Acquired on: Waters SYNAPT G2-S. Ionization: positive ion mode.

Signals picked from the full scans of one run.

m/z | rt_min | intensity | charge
331.8456 | 17.79 | 4.0e2 | -
438.8250 | 17.79 | 3.1e2 | -
474.7699 | 17.79 | 2.5e2 | -
469.7489 | 17.79 | 2.3e2 | -
414.2709 | 17.85 | 7.1e2 | -
469.7894 | 17.85 | 4.4e2 | -
428.0352 | 17.85 | 3.8e2 | -
375.8182 | 17.85 | 2.5e2 | -
329.8469 | 17.93 | 6.0e2 | -
362.9237 | 17.93 | 5.1e2 | -
325.8411 | 17.93 | 3.2e2 | -
302.8192 | 17.93 | 2.4e2 | -
342.8404 | 17.93 | 1.7e2 | -
407.8149 | 17.99 | 5.3e2 | -
430.9119 | 17.99 | 4.4e2 | -
325.8353 | 17.99 | 3.3e2 | -
224.9121 | 17.99 | 3.2e2 | -
441.2987 | 17.99 | 3.1e2 | -
454.7859 | 17.99 | 3.0e2 | -
477.7709 | 17.99 | 2.6e2 | -
295.8332 | 17.99 | 2.6e2 | -
497.1091 | 17.99 | 1.8e2 | -
404.8053 | 17.99 | 1.6e2 | -
441.7854 | 17.99 | 1.6e2 | -
385.8461 | 18.04 | 5.0e2 | -
470.7854 | 18.04 | 4.1e2 | -
242.9241 | 18.04 | 1.7e2 | -
363.7911 | 18.04 | 1.4e2 | -
337.8574 | 18.10 | 3.5e2 | -
412.7972 | 18.10 | 3.4e2 | -
348.8824 | 18.10 | 2.4e2 | -
316.8656 | 18.10 | 1.7e2 | -
360.8870 | 18.15 | 5.6e2 | -
439.7924 | 18.15 | 4.4e2 | -
328.8800 | 18.15 | 3.4e2 | -
560.2607 | 18.15 | 3.1e2 | -
534.7407 | 18.15 | 1.6e2 | -
353.8326 | 18.15 | 1.5e2 | -
389.8094 | 18.23 | 3.4e2 | -
151.9227 | 18.23 | 2.7e2 | -
